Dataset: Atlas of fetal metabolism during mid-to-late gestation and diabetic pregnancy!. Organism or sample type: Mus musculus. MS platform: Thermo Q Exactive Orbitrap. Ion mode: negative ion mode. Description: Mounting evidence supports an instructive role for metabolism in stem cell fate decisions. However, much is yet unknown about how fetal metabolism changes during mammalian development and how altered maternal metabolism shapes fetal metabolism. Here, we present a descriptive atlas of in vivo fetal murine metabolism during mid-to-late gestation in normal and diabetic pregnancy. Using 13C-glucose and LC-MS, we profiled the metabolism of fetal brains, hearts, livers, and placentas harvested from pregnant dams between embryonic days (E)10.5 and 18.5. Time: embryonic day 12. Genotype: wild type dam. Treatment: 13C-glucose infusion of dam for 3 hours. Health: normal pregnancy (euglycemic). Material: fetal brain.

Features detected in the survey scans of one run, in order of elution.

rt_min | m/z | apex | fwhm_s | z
12.35 | 331.182 | 3.8e4 | 17 | -
12.35 | 243.080 | 3.0e4 | 37 | -
12.35 | 238.107 | 2.9e4 | 522 | -
12.35 | 336.896 | 2.7e4 | 200 | -
12.35 | 110.023 | 2.6e4 | 62 | -
12.35 | 334.140 | 2.2e4 | 27 | -
12.35 | 381.201 | 2.1e4 | 44 | -
12.35 | 170.100 | 2.1e4 | 168 | -
12.35 | 156.065 | 2.0e4 | 522 | -
12.35 | 293.174 | 2.0e4 | 431 | -
12.35 | 212.087 | 1.7e4 | 33 | -
12.35 | 263.079 | 1.1e4 | 30 | -
12.41 | 94.991 | 1.2e5 | 34 | -
12.41 | 111.007 | 9.5e4 | 10 | -
12.41 | 319.993 | 7.2e4 | 23 | -
12.41 | 462.002 | 6.1e4 | 30 | -
12.41 | 223.086 | 3.7e4 | 33 | -
12.41 | 526.092 | 3.7e4 | 23 | -
12.41 | 483.983 | 3.5e4 | 26 | -
12.41 | 532.112 | 2.8e4 | 23 | -
12.41 | 575.111 | 2.8e4 | 26 | -
12.41 | 457.017 | 2.4e4 | 33 | -
12.41 | 347.159 | 2.1e4 | 17 | -
12.41 | 188.091 | 1.7e4 | 136 | -
12.41 | 351.181 | 1.6e4 | 20 | -
12.41 | 198.987 | 1.6e4 | 13 | -
12.41 | 345.059 | 1.4e4 | 23 | -
12.41 | 296.006 | 1.4e4 | 116 | -
12.41 | 240.142 | 1.4e4 | 164 | -
12.41 | 226.107 | 1.2e4 | 379 | -
12.41 | 379.040 | 1.2e4 | 30 | -
12.46 | 440.019 | 1.3e5 | 27 | 1
12.46 | 358.016 | 9.7e4 | 23 | 1
12.46 | 195.032 | 7.9e4 | 27 | -
12.46 | 488.134 | 6.1e4 | 20 | 1
12.46 | 490.122 | 6.0e4 | 20 | -
12.46 | 707.073 | 5.6e4 | 23 | -
12.46 | 553.130 | 4.3e4 | 26 | -
12.46 | 504.112 | 4.2e4 | 20 | -
12.46 | 510.130 | 4.0e4 | 20 | -
12.46 | 510.113 | 4.0e4 | 23 | 1
12.46 | 461.986 | 3.3e4 | 26 | -
12.46 | 783.067 | 2.1e4 | 13 | -
12.46 | 122.023 | 1.6e4 | 289 | -
12.46 | 145.077 | 1.5e4 | 23 | -
12.46 | 152.070 | 1.5e4 | 487 | -
12.46 | 145.122 | 1.4e4 | 230 | -
12.46 | 251.164 | 1.1e4 | 36 | -
12.52 | 418.037 | 1.7e5 | 20 | 1
12.52 | 194.028 | 1.7e5 | 27 | -
12.52 | 685.093 | 1.6e5 | 20 | 1
12.52 | 128.526 | 1.6e5 | 20 | -
12.52 | 146.044 | 1.5e5 | 20 | -
12.52 | 502.010 | 1.2e5 | 20 | 1
12.52 | 182.935 | 1.0e5 | 96 | -
12.52 | 137.531 | 9.7e4 | 17 | -
12.52 | 172.060 | 9.5e4 | 20 | -
12.52 | 182.987 | 8.6e4 | 17 | -
12.52 | 531.147 | 8.5e4 | 23 | 1
12.52 | 80.015 | 7.9e4 | 20 | -
12.52 | 358.007 | 6.8e4 | 26 | -
12.52 | 423.037 | 6.0e4 | 20 | -
12.52 | 679.078 | 6.0e4 | 17 | -
12.52 | 440.006 | 5.9e4 | 26 | 1
12.52 | 306.063 | 5.7e4 | 20 | 1
12.52 | 284.039 | 5.7e4 | 17 | -
12.52 | 196.060 | 5.2e4 | 17 | -
12.52 | 173.007 | 5.0e4 | 20 | -
12.52 | 701.060 | 4.4e4 | 17 | -
12.52 | 380.027 | 3.6e4 | 17 | -
12.52 | 723.042 | 3.3e4 | 17 | -
12.52 | 362.029 | 3.0e4 | 20 | -
12.52 | 398.037 | 3.0e4 | 17 | -
12.52 | 346.057 | 2.9e4 | 23 | -
12.52 | 501.014 | 2.9e4 | 17 | -
12.52 | 761.085 | 2.8e4 | 13 | -
12.52 | 150.520 | 2.8e4 | 17 | -
12.52 | 446.016 | 2.7e4 | 23 | -
12.52 | 89.041 | 2.5e4 | 569 | -
12.52 | 129.027 | 2.5e4 | 17 | -
12.52 | 112.010 | 2.4e4 | 23 | -
12.52 | 224.081 | 2.1e4 | 391 | -
12.52 | 874.195 | 2.0e4 | 13 | -
12.52 | 729.053 | 1.8e4 | 20 | -
12.52 | 354.021 | 1.7e4 | 17 | -
12.52 | 100.039 | 1.7e4 | 181 | -
12.52 | 127.013 | 1.6e4 | 519 | -
12.52 | 126.054 | 1.5e4 | 136 | -
12.52 | 401.980 | 1.2e4 | 23 | -
12.52 | 190.989 | 1.2e4 | 13 | -
12.52 | 186.964 | 1.1e4 | 26 | -
12.52 | 173.117 | 1.1e4 | 424 | -
12.57 | 320.002 | 1.6e5 | 23 | -
12.57 | 342.030 | 6.4e4 | 26 | 1
12.57 | 319.984 | 4.1e4 | 17 | -
12.57 | 302.111 | 3.1e4 | 17 | -
12.57 | 379.999 | 2.9e4 | 26 | -
12.57 | 535.993 | 2.4e4 | 20 | -
12.57 | 321.130 | 1.9e4 | 13 | -
12.57 | 441.967 | 1.9e4 | 23 | -
12.57 | 88.002 | 1.8e4 | 566 | -
12.57 | 172.023 | 1.4e4 | 44 | -
12.57 | 128.070 | 1.4e4 | 84 | -
12.57 | 360.040 | 1.3e4 | 13 | -
12.57 | 183.101 | 1.2e4 | 477 | -
12.57 | 155.106 | 1.1e4 | 110 | -
12.63 | 386.006 | 4.6e4 | 33 | -
12.63 | 364.012 | 3.5e4 | 30 | -
12.63 | 182.929 | 3.4e4 | 47 | -
12.63 | 557.974 | 1.8e4 | 23 | -
12.63 | 365.013 | 1.6e4 | 27 | -
12.63 | 236.172 | 1.1e4 | 493 | -
12.63 | 141.017 | 1.1e4 | 88 | -
12.68 | 379.988 | 2.2e4 | 23 | -
12.68 | 306.165 | 1.9e4 | 20 | -
12.68 | 385.993 | 1.5e4 | 23 | -
12.68 | 114.018 | 1.2e4 | 321 | -
12.68 | 351.007 | 1.2e4 | 16 | -
12.68 | 269.247 | 1.1e4 | 431 | -
12.74 | 198.952 | 6.3e4 | 224 | -
12.74 | 258.919 | 3.9e4 | 228 | -
12.74 | 184.988 | 2.9e4 | 53 | -
12.74 | 274.879 | 1.9e4 | 20 | -
12.74 | 137.023 | 1.5e4 | 498 | -
12.74 | 116.940 | 1.4e4 | 43 | -
12.74 | 194.934 | 1.2e4 | 20 | -
12.74 | 199.952 | 1.1e4 | 61 | -
12.79 | 290.892 | 2.8e4 | 57 | -
12.79 | 494.171 | 2.4e4 | 13 | -
12.79 | 184.952 | 2.4e4 | 166 | -
12.79 | 516.153 | 2.2e4 | 13 | -
12.79 | 182.941 | 2.2e4 | 36 | -
12.79 | 270.887 | 1.2e4 | 13 | -
12.85 | 319.061 | 9.1e4 | 23 | -
12.85 | 182.954 | 8.0e4 | 136 | -
12.85 | 112.936 | 2.7e4 | 23 | -
12.85 | 116.913 | 1.5e4 | 50 | -
12.85 | 194.945 | 1.2e4 | 67 | -
12.85 | 94.976 | 1.1e4 | 238 | -
12.90 | 182.933 | 7.3e4 | 30 | -
12.90 | 341.190 | 4.1e4 | 20 | -
12.90 | 138.986 | 1.9e4 | 140 | -
12.90 | 173.043 | 1.6e4 | 84 | -
12.96 | 173.956 | 9.0e4 | 191 | 1
12.96 | 271.080 | 6.3e4 | 27 | -
12.96 | 253.075 | 4.2e4 | 30 | -
12.96 | 295.032 | 3.5e4 | 33 | -
12.96 | 343.061 | 2.9e4 | 57 | -
12.96 | 445.191 | 1.7e4 | 17 | -
12.96 | 233.923 | 1.4e4 | 177 | -
12.96 | 485.023 | 1.4e4 | 27 | -
12.96 | 373.064 | 1.2e4 | 27 | -
12.96 | 317.022 | 1.2e4 | 34 | -
12.96 | 543.307 | 1.2e4 | 13 | -
13.01 | 369.196 | 1.7e5 | 20 | 1
13.01 | 154.945 | 1.2e5 | 198 | -
13.01 | 235.077 | 1.2e5 | 33 | 1
13.01 | 347.214 | 1.1e5 | 20 | 1
13.01 | 232.923 | 9.6e4 | 146 | -
13.01 | 279.067 | 8.1e4 | 33 | -
13.01 | 301.049 | 7.3e4 | 33 | -
13.01 | 293.062 | 7.1e4 | 30 | -
13.01 | 178.058 | 6.3e4 | 30 | -
13.01 | 384.190 | 6.2e4 | 30 | -
13.01 | 257.085 | 6.1e4 | 30 | -
13.01 | 174.100 | 5.8e4 | 27 | -
13.01 | 174.953 | 5.6e4 | 191 | -
13.01 | 213.083 | 5.1e4 | 30 | -
13.01 | 391.178 | 5.1e4 | 20 | -
13.01 | 229.060 | 4.9e4 | 30 | -
13.01 | 154.060 | 4.9e4 | 50 | -
13.01 | 315.043 | 3.7e4 | 30 | -
13.01 | 362.146 | 3.5e4 | 33 | -
13.01 | 211.058 | 3.3e4 | 30 | -
13.01 | 521.324 | 3.1e4 | 13 | -
13.01 | 156.076 | 2.6e4 | 27 | -
13.01 | 251.093 | 2.4e4 | 27 | -
13.01 | 475.160 | 1.8e4 | 20 | -
13.01 | 295.041 | 1.8e4 | 27 | -
13.01 | 467.172 | 1.6e4 | 20 | -
13.01 | 341.041 | 1.5e4 | 30 | -
13.01 | 329.070 | 1.4e4 | 24 | -
13.01 | 337.025 | 1.4e4 | 30 | -
13.01 | 222.083 | 1.3e4 | 20 | -
13.01 | 391.165 | 1.3e4 | 17 | -
13.01 | 241.058 | 1.3e4 | 95 | -
13.01 | 155.945 | 1.1e4 | 242 | -
13.01 | 565.289 | 1.1e4 | 13 | -
13.01 | 451.040 | 1.1e4 | 20 | -
13.07 | 94.991 | 1.6e5 | 40 | -
13.07 | 173.077 | 3.2e4 | 24 | -
13.07 | 173.095 | 2.4e4 | 27 | -
13.07 | 319.047 | 2.1e4 | 30 | -
13.07 | 335.024 | 2.0e4 | 30 | -
13.07 | 196.974 | 1.9e4 | 17 | -
13.07 | 407.046 | 1.9e4 | 27 | -
13.07 | 251.051 | 1.4e4 | 30 | -
13.07 | 385.031 | 1.4e4 | 27 | -
13.13 | 173.130 | 2.2e4 | 24 | -
13.13 | 184.934 | 2.1e4 | 41 | -
13.18 | 317.872 | 1.8e4 | 27 | -
13.18 | 94.969 | 1.6e4 | 71 | -
13.24 | 182.897 | 4.3e4 | 74 | -
13.24 | 197.956 | 1.7e4 | 211 | -
13.30 | 182.945 | 2.8e4 | 41 | -
13.30 | 182.979 | 2.5e4 | 64 | -
13.30 | 297.915 | 1.2e4 | 194 | -
13.35 | 196.927 | 1.7e4 | 173 | -
13.41 | 158.942 | 4.6e4 | 314 | -
13.47 | 449.102 | 1.2e5 | 21 | 1
13.47 | 224.047 | 2.5e4 | 24 | -
13.47 | 471.084 | 2.1e4 | 17 | -
13.47 | 275.934 | 1.1e4 | 152 | -
13.47 | 257.923 | 1.1e4 | 127 | -
13.52 | 298.912 | 4.3e4 | 214 | -
13.52 | 320.894 | 1.9e4 | 142 | -
13.52 | 293.083 | 1.3e4 | 17 | -
13.58 | 209.100 | 6.1e4 | 28 | -
13.58 | 184.986 | 2.6e4 | 73 | -
13.58 | 249.093 | 1.5e4 | 21 | -
13.58 | 225.002 | 1.5e4 | 21 | -
13.58 | 219.938 | 1.1e4 | 142 | -
13.58 | 315.064 | 1.1e4 | 21 | -
13.58 | 307.077 | 1.1e4 | 21 | -
13.64 | 220.935 | 3.3e4 | 204 | -
13.64 | 136.948 | 1.8e4 | 276 | -
13.64 | 182.998 | 1.6e4 | 24 | -
13.64 | 310.900 | 1.5e4 | 156 | -
13.64 | 236.920 | 1.1e4 | 199 | -
13.69 | 182.955 | 7.9e4 | 183 | -
13.69 | 184.953 | 1.9e4 | 280 | -
13.69 | 286.012 | 1.9e4 | 204 | -
13.69 | 152.925 | 1.6e4 | 197 | -
13.69 | 180.950 | 1.2e4 | 229 | -
13.75 | 137.939 | 2.7e4 | 592 | -
13.75 | 208.933 | 1.8e4 | 168 | -
13.81 | 411.087 | 2.4e4 | 124 | -
13.81 | 139.005 | 2.2e4 | 304 | -
13.81 | 138.930 | 1.4e4 | 25 | -
13.81 | 240.894 | 1.2e4 | 28 | -
13.87 | 118.940 | 9.3e4 | 28 | -
13.87 | 378.841 | 2.1e4 | 28 | -
13.87 | 276.846 | 1.6e4 | 25 | -
13.87 | 471.959 | 1.5e4 | 25 | -
13.87 | 280.859 | 1.5e4 | 25 | -
13.87 | 388.817 | 1.4e4 | 21 | -
13.87 | 298.828 | 1.3e4 | 18 | -
13.87 | 380.830 | 1.2e4 | 46 | -
13.87 | 146.919 | 1.1e4 | 18 | -
13.93 | 260.872 | 1.8e5 | 28 | -
13.93 | 282.854 | 5.7e4 | 28 | -
13.93 | 300.852 | 1.8e4 | 28 | -
13.93 | 358.848 | 1.8e4 | 28 | -
13.93 | 322.846 | 1.7e4 | 28 | -
13.98 | 184.951 | 2.3e4 | 318 | -
14.10 | 118.950 | 4.0e4 | 293 | -
14.16 | 484.877 | 1.2e4 | 154 | -
14.22 | 183.030 | 3.8e4 | 18 | -
14.22 | 178.913 | 3.1e4 | 28 | -
14.22 | 358.836 | 3.0e4 | 49 | -
14.22 | 94.969 | 1.8e4 | 71 | -
14.22 | 109.039 | 1.1e4 | 106 | -
14.28 | 158.924 | 1.7e5 | 28 | -
14.28 | 340.838 | 1.4e5 | 25 | -
14.28 | 362.820 | 4.2e4 | 28 | -
14.28 | 311.167 | 3.1e4 | 525 | -
14.28 | 384.802 | 1.6e4 | 28 | -
14.28 | 388.889 | 1.5e4 | 202 | -
14.28 | 380.818 | 1.5e4 | 35 | -
14.28 | 408.898 | 1.5e4 | 184 | -
14.28 | 186.903 | 1.2e4 | 18 | -
14.28 | 320.860 | 1.2e4 | 25 | -
14.40 | 182.996 | 2.3e4 | 88 | -
14.46 | 176.940 | 2.9e4 | 294 | -
14.46 | 192.918 | 1.9e4 | 250 | -
14.51 | 184.988 | 2.7e4 | 105 | -
14.51 | 194.938 | 2.1e4 | 287 | -
14.51 | 184.936 | 1.9e4 | 137 | -
14.51 | 182.940 | 1.6e4 | 25 | -
14.57 | 183.027 | 3.9e4 | 18 | -
14.64 | 182.930 | 3.9e4 | 67 | -
14.69 | 206.045 | 7.9e4 | 317 | -
14.75 | 250.035 | 7.2e4 | 318 | -
14.75 | 182.987 | 6.9e4 | 71 | -
14.75 | 198.907 | 1.5e4 | 25 | -
14.75 | 172.975 | 1.3e4 | 260 | -
14.75 | 438.801 | 1.1e4 | 46 | -
14.81 | 398.822 | 8.3e4 | 25 | -
14.81 | 183.030 | 2.3e4 | 14 | -
14.81 | 209.891 | 2.2e4 | 28 | -
14.81 | 420.804 | 1.5e4 | 25 | -
14.81 | 215.046 | 1.5e4 | 307 | -
14.81 | 142.085 | 1.1e4 | 411 | -
14.93 | 297.151 | 1.4e4 | 324 | -
14.99 | 182.981 | 2.5e4 | 46 | -
14.99 | 214.932 | 1.4e4 | 271 | -
15.05 | 182.937 | 7.9e4 | 85 | -
15.05 | 183.028 | 4.6e4 | 59 | -
15.05 | 182.979 | 2.7e4 | 39 | -
15.05 | 184.934 | 2.6e4 | 126 | -
15.05 | 94.969 | 1.7e4 | 113 | -
15.05 | 95.003 | 1.1e4 | 77 | -
15.11 | 330.912 | 1.3e4 | 281 | -
15.11 | 258.890 | 1.1e4 | 297 | -
15.22 | 132.982 | 1.6e4 | 257 | -
15.28 | 165.942 | 1.2e4 | 298 | -
15.28 | 94.982 | 1.1e4 | 39 | -
15.34 | 175.931 | 2.4e4 | 24 | -
15.34 | 325.182 | 2.2e4 | 458 | -
15.34 | 133.016 | 1.2e4 | 304 | -
15.57 | 406.900 | 1.2e5 | 223 | -
15.57 | 182.992 | 4.4e4 | 35 | -
15.63 | 305.993 | 1.6e4 | 271 | -
15.69 | 235.952 | 6.6e4 | 119 | -
15.69 | 94.969 | 1.6e4 | 45 | -
15.74 | 313.929 | 1.4e4 | 164 | -
15.74 | 256.889 | 1.1e4 | 226 | -
15.80 | 141.965 | 1.5e4 | 288 | -
15.80 | 416.831 | 1.2e4 | 191 | -
15.86 | 182.955 | 7.2e4 | 137 | -
15.86 | 268.070 | 2.4e4 | 267 | -
15.86 | 182.942 | 1.3e4 | 52 | -
15.86 | 256.914 | 1.3e4 | 180 | -
15.86 | 350.892 | 1.2e4 | 160 | -
15.97 | 330.920 | 2.1e4 | 201 | -
16.03 | 115.050 | 1.1e4 | 318 | -
16.09 | 182.897 | 3.9e4 | 28 | -
16.09 | 158.974 | 2.1e4 | 294 | -
16.09 | 142.961 | 1.5e4 | 291 | -
16.09 | 272.915 | 1.1e4 | 170 | -
16.09 | 330.858 | 1.0e4 | 177 | -
16.15 | 152.969 | 1.2e4 | 250 | -
16.15 | 354.902 | 1.2e4 | 216 | -
16.20 | 74.992 | 5.4e4 | 467 | -
16.20 | 148.960 | 1.8e4 | 257 | -
16.20 | 280.904 | 1.8e4 | 277 | -
16.20 | 232.935 | 1.3e4 | 201 | -
16.20 | 372.913 | 1.1e4 | 194 | -
16.26 | 329.923 | 3.4e4 | 198 | -
16.26 | 270.892 | 1.4e4 | 180 | -
16.26 | 430.871 | 1.4e4 | 247 | -
16.26 | 370.891 | 1.3e4 | 148 | -
16.26 | 312.909 | 1.2e4 | 142 | -
16.26 | 316.880 | 1.2e4 | 170 | -
16.26 | 166.076 | 1.1e4 | 431 | -
16.32 | 392.861 | 3.4e4 | 188 | -
16.32 | 394.857 | 1.5e4 | 159 | -
16.38 | 184.931 | 2.6e4 | 69 | -
16.38 | 290.015 | 1.4e4 | 271 | -
16.43 | 328.923 | 2.1e5 | 219 | -
16.43 | 407.899 | 2.5e4 | 212 | -
16.43 | 168.959 | 2.4e4 | 190 | -
16.43 | 232.948 | 1.7e4 | 141 | -
16.43 | 156.938 | 1.1e4 | 246 | -
16.49 | 182.937 | 7.4e4 | 31 | -
16.49 | 251.946 | 3.1e4 | 201 | -
16.55 | 182.930 | 3.9e4 | 27 | -
16.55 | 152.982 | 1.7e4 | 155 | -
16.55 | 188.953 | 1.4e4 | 229 | -
16.55 | 370.851 | 1.1e4 | 222 | -
16.55 | 410.833 | 1.1e4 | 169 | -
16.60 | 182.996 | 2.7e4 | 104 | -
16.60 | 172.916 | 1.5e4 | 271 | -
16.60 | 76.990 | 1.1e4 | 298 | -
16.67 | 252.943 | 2.3e4 | 191 | -
16.67 | 123.945 | 1.7e4 | 48 | -
16.67 | 118.007 | 1.6e4 | 239 | -
16.72 | 254.918 | 1.5e5 | 222 | -
16.72 | 182.987 | 6.8e4 | 38 | -
16.72 | 414.843 | 3.0e4 | 201 | -
16.72 | 255.917 | 1.6e4 | 194 | -
16.72 | 94.969 | 1.6e4 | 58 | -
16.72 | 234.931 | 1.6e4 | 264 | -
16.72 | 348.859 | 1.2e4 | 178 | -
16.78 | 172.969 | 2.3e5 | 219 | -
16.78 | 140.964 | 1.1e5 | 291 | -
16.78 | 314.884 | 1.0e5 | 212 | -
16.78 | 154.958 | 5.6e4 | 219 | -
16.78 | 372.874 | 2.1e4 | 195 | -
16.78 | 292.915 | 1.8e4 | 131 | -
16.78 | 320.889 | 1.5e4 | 148 | -
16.78 | 198.948 | 1.5e4 | 212 | -
16.78 | 192.974 | 1.4e4 | 145 | -
16.78 | 288.069 | 1.2e4 | 247 | -
16.83 | 156.941 | 1.3e5 | 294 | -
16.83 | 288.894 | 2.3e4 | 208 | -
16.83 | 212.949 | 1.6e4 | 170 | -
16.83 | 238.947 | 1.2e4 | 257 | -
16.83 | 447.993 | 1.2e4 | 201 | -
16.89 | 154.970 | 3.0e4 | 148 | -
16.89 | 388.852 | 1.4e4 | 177 | -
16.95 | 182.980 | 2.1e4 | 34 | -
16.95 | 184.893 | 1.6e4 | 152 | -
16.95 | 173.968 | 1.2e4 | 240 | -
16.95 | 94.954 | 1.1e4 | 62 | -
17.00 | 238.890 | 1.3e4 | 58 | -
17.06 | 156.907 | 3.9e4 | 48 | 1
17.06 | 336.866 | 3.3e4 | 229 | -
17.06 | 315.884 | 1.9e4 | 211 | -
17.06 | 254.929 | 1.7e4 | 124 | -
